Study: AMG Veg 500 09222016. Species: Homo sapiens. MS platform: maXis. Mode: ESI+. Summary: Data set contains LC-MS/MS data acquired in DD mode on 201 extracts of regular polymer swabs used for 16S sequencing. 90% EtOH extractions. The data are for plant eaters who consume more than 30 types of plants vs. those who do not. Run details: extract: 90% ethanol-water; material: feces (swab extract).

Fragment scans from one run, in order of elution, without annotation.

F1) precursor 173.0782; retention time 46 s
BEGIN PEAKS
97.9896   10.96
102.9697   6.76
108.9147   8.86
115.0755   9.33
128.0846   7.69
131.9318   8.39
143.9966   8.16
144.0267   7.46
144.9613   10.02
167.9555   8.62
173.0792   100.00
END PEAKS

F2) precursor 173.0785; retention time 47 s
BEGIN PEAKS
84.9574   31.47
111.9867   20.26
114.0487   16.81
131.9350   9.91
133.9237   15.09
134.0629   7.76
149.9382   9.48
149.9601   8.62
150.0119   10.35
173.0767   100.00
END PEAKS

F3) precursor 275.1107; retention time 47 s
BEGIN PEAKS
102.0679   5.94
130.1232   4.50
201.1819   11.15
205.0152   5.76
222.0274   3.78
236.0051   4.50
257.9746   2.88
259.0915   5.40
268.9344   7.20
275.1081   100.00
END PEAKS

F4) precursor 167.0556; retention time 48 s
BEGIN PEAKS
84.9614   100.00
100.1071   7.46
102.9690   6.11
120.0808   8.83
125.9962   7.46
138.9609   4.98
143.9967   6.79
144.9860   9.73
146.0324   5.88
149.0412   7.69
151.9911   9.05
162.0097   12.89
167.0531   11.08
END PEAKS

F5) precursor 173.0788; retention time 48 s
BEGIN PEAKS
84.9611   18.36
90.9056   8.19
127.0758   8.44
131.9289   5.46
131.9490   6.20
133.9299   4.96
135.0226   4.96
146.9932   3.97
149.9796   3.97
150.0116   25.32
154.9646   7.45
155.9747   7.20
173.0766   100.00
END PEAKS

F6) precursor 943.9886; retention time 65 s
BEGIN PEAKS
114.0902   85.66
299.9237   45.70
423.9338   100.00
432.7989   68.54
617.7494   42.83
779.0706   45.70
783.0379   51.42
796.8967   88.57
805.1959   88.57
814.6038   48.55
852.5229   42.83
870.3915   62.86
920.5944   82.82
928.4987   54.26
END PEAKS

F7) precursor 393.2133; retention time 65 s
BEGIN PEAKS
95.0852   46.44
136.9283   34.53
140.9854   30.97
149.0210   40.48
151.0177   40.48
155.0176   27.39
157.0309   38.09
171.0061   40.48
205.0393   52.39
223.0353   26.20
227.2007   28.58
244.8782   41.68
248.7290   38.09
269.1596   33.33
294.1757   23.82
307.1358   27.39
309.2623   33.33
318.9207   27.39
322.2700   41.68
328.1652   28.58
329.1851   90.48
335.8478   23.82
336.9898   47.64
347.1804   100.00
348.1493   25.00
360.9069   33.33
366.2011   35.73
376.7733   34.53
END PEAKS

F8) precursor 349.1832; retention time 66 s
BEGIN PEAKS
99.1077   4.67
168.9693   8.79
173.0242   10.71
282.8857   7.69
303.1922   8.51
319.1683   9.89
330.3128   6.04
347.1337   6.59
349.1815   100.00
END PEAKS

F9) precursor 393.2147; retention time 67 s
BEGIN PEAKS
91.0650   41.49
136.9330   40.44
137.1377   23.41
139.0204   39.36
149.0195   25.54
227.0230   23.41
227.0354   35.12
230.9467   25.54
233.0968   25.54
276.1453   31.92
288.8575   22.34
307.1317   30.85
311.1682   39.36
326.9406   26.59
329.1890   44.68
333.2132   29.80
334.3139   30.85
339.0005   29.80
341.2549   29.80
342.1807   29.80
346.1847   25.54
347.1911   100.00
351.0755   44.68
352.0709   23.41
363.2121   39.36
365.1959   88.34
374.7902   29.80
391.1429   23.41
END PEAKS

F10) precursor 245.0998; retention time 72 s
BEGIN PEAKS
139.9856   12.00
154.9367   17.00
155.0647   11.00
173.1299   17.00
180.1329   25.00
201.9613   17.00
208.0960   11.00
220.9828   20.00
226.2138   25.00
245.0969   100.00
END PEAKS

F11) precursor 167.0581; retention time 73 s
BEGIN PEAKS
84.9603   100.00
87.0433   17.18
91.9387   6.39
102.9727   16.96
105.0316   13.22
121.9751   9.03
123.0137   5.07
125.9877   6.61
126.0484   7.71
133.0197   6.83
134.0144   3.31
139.0184   5.51
143.9976   26.00
144.9855   8.15
162.0059   6.17
END PEAKS

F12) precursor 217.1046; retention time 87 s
BEGIN PEAKS
84.9613   33.18
99.0449   14.36
113.9658   15.70
128.0563   17.04
133.9252   10.76
147.9932   16.14
151.9353   24.66
164.9123   17.93
193.9821   7.62
207.0574   13.00
217.1052   100.00
END PEAKS

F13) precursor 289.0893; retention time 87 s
BEGIN PEAKS
84.9607   13.60
118.0703   10.66
160.1368   14.71
161.0592   8.45
170.9812   13.23
184.0729   12.87
190.0291   7.72
195.0576   15.44
200.8911   15.08
204.7595   17.65
219.9015   18.75
224.9388   12.87
227.2019   9.56
229.8932   14.71
231.0862   15.81
245.9258   12.13
287.1177   13.60
289.0892   100.00
END PEAKS

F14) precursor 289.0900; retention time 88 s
BEGIN PEAKS
83.0499   7.95
93.0679   7.03
133.9668   9.17
150.9792   7.34
165.9581   11.93
179.0157   3.36
189.0291   7.95
192.9789   10.09
209.9483   8.56
216.1810   12.84
222.0224   6.73
225.2184   13.76
231.0809   7.34
263.9031   7.34
264.9155   7.03
265.9003   11.01
282.8796   8.26
289.0893   100.00
END PEAKS

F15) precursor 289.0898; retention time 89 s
BEGIN PEAKS
113.0593   11.19
174.9027   7.84
227.1981   14.55
231.0931   16.04
235.9391   12.68
236.0834   7.46
263.8553   4.48
289.0892   100.00
END PEAKS

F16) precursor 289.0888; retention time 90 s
BEGIN PEAKS
74.9345   8.14
116.9607   8.56
156.0559   13.71
182.0671   7.71
189.0476   8.14
190.0519   7.07
200.9438   10.49
211.1297   9.42
217.0995   4.50
221.0722   4.93
225.9999   7.92
227.0909   8.56
229.9452   7.50
235.8860   7.28
243.8952   8.78
254.8879   5.78
261.9362   6.43
265.1026   6.43
265.9029   6.00
271.2241   4.50
284.9214   6.43
287.1053   12.42
287.1473   7.50
289.0899   100.00
END PEAKS

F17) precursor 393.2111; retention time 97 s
BEGIN PEAKS
106.0644   3.26
149.0281   4.27
155.9830   3.14
163.8891   4.39
165.0389   3.14
167.0344   4.27
188.9627   3.01
208.1439   6.02
229.0719   3.51
234.9061   6.02
240.0055   3.64
247.0907   3.39
271.0924   2.64
283.1037   2.89
295.1038   4.27
303.1573   4.14
311.1844   3.64
323.1331   2.76
327.1582   3.26
329.1832   8.65
333.2059   4.39
345.1904   2.76
347.1807   10.41
363.2830   3.76
365.1940   8.03
367.1997   4.02
391.0978   5.65
393.2111   100.00
END PEAKS

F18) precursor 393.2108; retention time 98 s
BEGIN PEAKS
79.0437   4.37
88.9690   5.40
107.0900   4.24
133.1064   4.24
139.1103   3.99
150.0264   4.50
151.9728   4.50
179.0550   4.24
184.0160   4.50
205.8515   4.88
213.0231   4.88
250.9393   4.11
266.0446   5.01
270.1431   4.75
277.8400   4.88
323.1405   4.63
323.8346   4.24
325.8254   4.50
332.8436   5.40
336.0609   5.01
343.1133   5.27
347.1928   22.36
348.1713   4.37
362.3853   4.75
363.2450   5.27
365.1974   13.11
382.8384   7.32
393.2099   100.00
END PEAKS

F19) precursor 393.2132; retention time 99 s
BEGIN PEAKS
113.1320   5.76
159.9754   4.28
165.0367   5.92
178.0190   4.77
179.2127   6.25
189.8744   4.28
201.0222   4.93
227.1969   5.10
235.1165   4.61
267.0261   6.25
270.0947   4.11
279.0883   4.44
281.8605   5.26
283.0921   5.43
325.1466   7.57
327.1557   12.17
328.7978   5.26
329.1667   8.22
329.1911   6.74
331.1097   5.10
344.8678   6.41
347.1572   6.41
347.1905   27.47
351.9348   4.77
365.1940   6.58
366.1851   7.73
391.2856   9.70
393.2108   100.00
END PEAKS

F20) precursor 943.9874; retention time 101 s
BEGIN PEAKS
101.0647   10.83
205.1019   7.73
220.1466   5.67
280.8883   5.41
288.8338   5.93
337.8354   6.19
340.4006   7.21
341.2435   9.02
342.7592   4.38
403.0218   10.05
474.1360   8.76
561.9089   10.83
605.7703   6.70
620.7687   7.21
677.9684   7.73
683.5135   8.76
707.7464   12.89
766.7300   5.93
788.0892   5.67
803.0879   8.76
853.1170   7.99
877.3729   5.67
943.9949   100.00
END PEAKS

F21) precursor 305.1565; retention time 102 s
BEGIN PEAKS
81.0723   4.39
84.0807   4.03
190.8830   2.61
227.2058   8.78
227.8876   2.73
245.8951   2.73
258.8970   4.98
263.9033   4.86
276.9004   4.15
281.0158   3.80
281.0345   4.63
281.9138   3.56
282.8750   4.51
286.9236   3.56
303.0962   7.59
303.1411   11.03
303.1910   2.02
303.2219   1.90
303.2607   3.32
305.1561   100.00
END PEAKS

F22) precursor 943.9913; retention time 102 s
BEGIN PEAKS
129.0532   14.10
210.8688   14.95
507.2170   9.83
595.9390   8.97
600.2748   12.82
611.5412   10.25
630.1931   20.51
653.7227   13.24
653.9866   8.54
747.6212   9.83
865.2554   10.25
928.5052   8.97
943.9880   100.00
END PEAKS

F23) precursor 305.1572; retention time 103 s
BEGIN PEAKS
154.0817   5.69
167.9473   7.40
179.0072   6.45
199.1705   7.02
204.9459   5.50
227.1980   5.69
245.0478   7.97
251.9566   7.21
253.8822   9.68
257.0103   3.41
258.1416   5.50
263.9109   11.19
265.9022   3.04
275.0425   4.36
280.8931   5.12
282.8860   6.07
305.1557   100.00
END PEAKS

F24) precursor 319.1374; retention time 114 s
BEGIN PEAKS
79.0544   11.90
124.1236   5.58
126.0546   4.09
182.0015   10.03
186.9279   14.50
216.8627   9.30
218.9330   9.30
220.8529   11.90
221.0621   5.20
272.8452   4.46
273.0490   10.41
275.0970   11.90
279.9046   25.27
282.1653   8.55
288.0901   13.01
303.1432   4.83
317.1223   14.87
317.1992   7.06
319.1385   100.00
END PEAKS

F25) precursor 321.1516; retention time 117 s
BEGIN PEAKS
159.1147   3.72
169.9994   3.04
203.9383   3.60
205.9269   3.94
210.9674   3.38
218.8987   3.49
222.0822   3.83
237.9454   3.27
247.0497   3.15
248.0283   4.17
276.8438   3.27
285.2419   4.05
299.8781   1.80
301.1310   3.83
303.1402   33.23
304.1402   2.25
308.9319   4.84
315.8818   3.15
317.9728   3.27
319.1355   56.10
321.1510   100.00
END PEAKS

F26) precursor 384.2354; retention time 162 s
BEGIN PEAKS
80.0550   13.10
87.0452   8.29
89.0597   100.00
90.0635   5.25
102.0689   13.81
103.0397   4.32
111.0746   3.37
124.0824   9.67
131.0697   4.43
133.0857   73.10
134.0869   3.40
146.0954   6.98
155.0972   10.57
164.1066   4.78
166.0891   3.91
168.1167   3.07
177.1139   26.44
178.1164   4.02
381.6939   3.75
END PEAKS

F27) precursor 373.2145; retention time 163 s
BEGIN PEAKS
80.0541   6.51
83.0491   4.48
84.0501   3.29
89.0599   100.00
90.0630   9.04
102.0685   5.83
107.0697   4.64
129.0578   9.12
132.0759   3.72
133.0849   79.88
134.0878   10.05
142.0917   5.66
144.0794   7.35
152.0575   3.12
155.0971   5.32
166.0908   5.32
175.0855   3.38
177.1120   23.23
188.1062   6.76
220.1207   3.21
221.1409   10.30
243.1551   5.32
249.0493   3.21
253.1172   3.63
283.1701   3.63
319.1332   3.21
343.1376   4.05
371.1653   4.14
END PEAKS

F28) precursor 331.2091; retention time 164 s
BEGIN PEAKS
89.0616   3.78
117.0714   1.20
127.9974   2.02
134.1109   1.07
136.0335   1.42
137.0962   2.15
145.0555   1.63
149.1364   1.24
163.0486   1.16
169.0085   0.90
173.1372   1.46
215.0863   1.67
216.1294   1.03
223.1184   1.42
227.1991   1.12
248.1091   1.89
257.1938   1.07
271.1360   1.07
275.2029   1.37
289.1780   1.16
309.1833   1.46
313.1097   0.99
314.1698   1.84
321.1270   0.99
328.9551   1.24
329.1514   4.25
329.1943   11.54
331.2090   100.00
END PEAKS

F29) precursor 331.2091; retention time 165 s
BEGIN PEAKS
80.0543   3.34
82.0718   1.29
85.0641   1.25
89.0597   2.21
90.0636   1.92
97.0688   1.25
114.0895   1.75
115.0370   1.25
115.0774   1.34
123.1161   1.29
124.0766   3.13
133.0841   2.05
145.0507   1.38
145.0991   1.29
168.0966   1.59
177.1093   2.00
194.1164   2.17
205.0991   1.34
229.0706   1.29
266.0791   1.71
267.1434   1.63
271.1349   1.92
275.1115   1.67
306.1069   2.00
313.1647   1.71
323.1939   1.42
329.1915   15.70
331.2090   100.00
END PEAKS

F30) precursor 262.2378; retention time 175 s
BEGIN PEAKS
88.0743   5.47
89.0776   5.11
97.0678   4.23
102.0938   12.70
123.0462   8.11
125.0973   11.99
132.0985   5.64
147.9880   5.29
171.1404   5.82
177.0495   7.41
199.1370   6.00
200.1957   21.69
262.2362   100.00
END PEAKS

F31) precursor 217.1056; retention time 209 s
BEGIN PEAKS
87.0493   13.53
97.0641   10.42
142.9989   6.76
158.1492   5.35
174.1817   7.32
200.1995   9.01
217.1049   100.00
END PEAKS

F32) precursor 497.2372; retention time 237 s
BEGIN PEAKS
91.0526   4.10
105.0666   3.92
109.1010   2.94
119.0870   8.09
133.1002   6.41
135.1187   4.27
145.0984   3.12
147.1182   3.92
171.1380   11.04
172.1415   2.94
175.1487   11.24
241.1811   3.47
257.1540   3.96
315.1965   6.16
317.1702   3.75
375.2159   3.08
435.2389   21.58
436.2337   6.55
437.2188   16.19
495.2574   97.90
497.2358   100.00
END PEAKS

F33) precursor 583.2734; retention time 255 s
BEGIN PEAKS
89.0601   3.31
95.0877   3.38
107.0866   3.31
119.0846   3.31
131.0842   4.07
133.0872   3.58
133.0956   3.71
145.1003   3.56
199.1693   100.00
200.1745   9.41
523.2571   4.00
569.3970   7.42
581.2924   25.78
583.2714   23.84
END PEAKS

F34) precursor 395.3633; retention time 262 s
BEGIN PEAKS
81.0708   5.02
83.0886   5.47
85.0505   5.02
87.0474   6.65
93.0708   7.24
95.0875   5.32
97.1029   4.58
107.0867   4.87
109.0617   5.47
109.1007   13.00
115.0741   3.99
121.0619   5.32
125.1165   6.05
131.0841   4.87
134.1040   5.61
143.0778   7.68
145.0983   4.73
163.1470   9.16
171.1431   4.73
172.1167   3.55
197.2026   38.55
198.1850   35.30
199.1678   28.22
227.2059   3.99
334.2141   5.32
377.3484   16.83
393.2147   5.17
395.3633   100.00
END PEAKS

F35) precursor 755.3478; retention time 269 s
BEGIN PEAKS
93.0701   2.67
121.1017   2.52
129.0692   3.50
131.0865   1.97
133.1015   3.90
145.0995   2.75
157.1005   2.33
159.1189   2.22
171.1361   7.04
215.1270   2.49
253.1975   12.11
254.1973   2.79
313.2159   4.02
395.2182   2.65
453.2559   2.18
455.2394   2.75
513.2783   3.21
515.2672   4.95
516.2665   2.40
575.2809   6.09
633.3176   2.17
635.3105   4.10
693.3438   2.60
695.3298   6.25
696.3306   2.91
753.3683   26.07
753.4974   62.84
755.3470   100.00
END PEAKS

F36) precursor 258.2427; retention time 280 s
BEGIN PEAKS
140.1137   0.82
161.1331   1.07
212.2406   2.11
230.2480   25.78
231.2525   4.48
232.2605   1.11
240.2307   11.83
258.2432   100.00
END PEAKS

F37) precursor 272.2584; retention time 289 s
BEGIN PEAKS
81.0690   7.46
109.1011   4.59
121.0673   7.46
151.1497   6.12
163.1530   6.12
199.1022   6.69
206.1989   3.44
212.2364   45.51
230.2467   96.58
231.2517   3.25
253.2141   10.90
254.2506   18.16
270.1995   8.80
272.2571   100.00
END PEAKS

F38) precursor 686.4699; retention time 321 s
BEGIN PEAKS
89.0610   3.02
227.2007   100.00
228.2052   16.97
686.4702   29.66
END PEAKS

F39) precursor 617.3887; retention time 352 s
BEGIN PEAKS
107.0851   4.53
171.0614   5.20
185.0771   4.61
197.0794   6.98
199.0959   15.03
215.0897   9.57
227.2009   5.51
241.1069   7.39
243.1200   5.66
255.2343   4.40
257.1003   7.13
272.1195   4.92
273.1303   4.40
285.1331   8.36
287.1472   10.14
301.1257   7.39
359.1672   23.80
373.1805   7.51
387.1910   4.58
415.2254   4.32
459.2576   77.83
460.2582   9.44
475.2511   100.00
476.2572   19.20
571.3840   6.46
614.3977   36.40
615.3815   14.67
617.3900   38.94
END PEAKS

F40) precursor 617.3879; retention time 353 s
BEGIN PEAKS
171.0630   4.93
184.0686   4.36
197.0767   7.62
199.0959   11.51
200.0997   4.13
215.0896   9.14
227.2013   8.57
228.0963   4.15
241.1059   12.06
243.1205   10.62
255.2308   4.76
257.1005   5.45
287.1475   10.07
301.1247   4.47
356.2163   5.02
359.1671   20.40
360.1703   7.47
373.1855   4.15
387.1981   6.12
401.2246   7.27
415.2252   5.34
459.2570   80.08
460.2614   17.29
475.2530   100.00
476.2565   14.54
614.4000   24.58
615.3707   19.51
617.3937   42.29
END PEAKS

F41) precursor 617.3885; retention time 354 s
BEGIN PEAKS
95.0882   8.12
171.0650   5.97
197.0766   14.47
199.0923   16.63
213.0724   7.59
215.0888   5.22
227.2008   9.41
241.1064   10.65
243.1191   10.54
255.2310   5.76
257.0969   6.02
272.1213   6.99
285.1331   9.25
287.1456   16.94
359.1678   30.22
369.2252   5.97
387.1967   6.40
401.2181   7.64
431.2627   5.65
459.2568   92.53
460.2599   15.76
475.2505   100.00
476.2559   27.59
477.2574   5.11
561.3616   5.70
614.3953   21.46
615.3727   34.69
615.4471   6.73
END PEAKS

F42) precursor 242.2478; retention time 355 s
BEGIN PEAKS
79.0515   2.59
83.0877   2.75
88.0745   1.57
95.0886   3.30
109.0988   3.46
114.0897   2.12
141.1266   1.57
160.0890   4.09
199.1267   3.93
216.2230   4.87
223.1730   1.02
242.2465   100.00
END PEAKS

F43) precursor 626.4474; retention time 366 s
BEGIN PEAKS
255.2327   100.00
256.2348   20.28
283.2680   3.12
626.4464   16.98
END PEAKS

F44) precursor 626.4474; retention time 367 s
BEGIN PEAKS
89.0591   4.27
133.0869   5.64
255.2323   100.00
256.2352   13.12
257.2390   3.13
283.2624   5.14
385.3129   3.01
623.3677   3.09
626.4501   17.58
END PEAKS

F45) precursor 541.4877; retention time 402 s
BEGIN PEAKS
89.0800   1.30
95.1068   0.73
102.0919   0.52
105.0920   0.58
107.1084   0.84
109.1237   0.64
133.1143   3.05
137.1590   0.67
172.1830   0.65
177.1521   1.30
283.3217   3.96
287.2045   0.51
311.3623   8.00
312.3646   1.04
313.3633   0.64
361.3861   0.81
397.3398   0.88
495.3745   0.51
539.4666   1.98
541.4884   100.00
END PEAKS

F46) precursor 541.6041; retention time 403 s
BEGIN PEAKS
81.1056   1.13
87.0813   1.24
89.0985   4.19
93.1099   0.52
95.1289   0.90
102.1122   0.64
107.1183   0.69
109.1486   0.60
133.1435   3.11
177.1903   2.09
249.2908   0.55
369.3858   0.75
539.5844   2.25
540.0913   0.52
541.6039   100.00
END PEAKS

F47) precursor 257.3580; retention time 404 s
BEGIN PEAKS
76.0820   17.10
79.0897   10.53
81.1037   16.22
83.0879   16.22
89.0993   100.00
95.1259   13.16
97.1040   32.89
103.1205   64.01
109.1466   10.96
111.1311   12.72
117.1445   38.60
121.1329   17.54
131.1630   10.09
135.1779   10.53
139.1731   21.06
145.1815   13.16
167.2109   12.72
182.8689   7.46
185.2337   13.16
199.2488   14.48
225.1627   16.22
228.1916   14.48
END PEAKS

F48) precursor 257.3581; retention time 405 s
BEGIN PEAKS
78.9011   21.26
81.1063   91.94
87.1184   19.54
88.1122   18.40
89.0497   6.32
89.0990   100.00
95.1278   20.69
97.1053   21.84
103.1196   66.11
106.9286   8.62
109.1505   18.40
121.1618   28.15
125.1524   22.99
129.1433   15.52
131.1649   39.65
139.1650   18.97
145.1803   13.79
149.1966   58.64
153.1917   21.84
159.2014   17.81
171.2097   23.56
177.2117   20.12
END PEAKS

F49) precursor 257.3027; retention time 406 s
BEGIN PEAKS
77.0576   7.64
83.0678   20.10
83.1065   10.94
85.1201   20.36
89.0792   37.92
97.1244   12.21
103.0983   21.63
117.1127   7.12
121.1109   9.16
131.1128   3.05
145.1539   9.16
171.1756   8.14
191.2079   8.14
197.1478   4.58
255.1709   13.23
257.3006   100.00
END PEAKS

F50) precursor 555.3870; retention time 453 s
BEGIN PEAKS
227.1997   2.52
271.1164   0.84
312.2945   0.85
553.4036   0.72
555.3873   100.00
END PEAKS

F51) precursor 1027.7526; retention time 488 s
BEGIN PEAKS
199.1690   9.01
227.2008   100.00
228.2048   14.10
255.2319   94.04
256.2352   17.00
283.2626   7.06
359.2816   3.35
END PEAKS
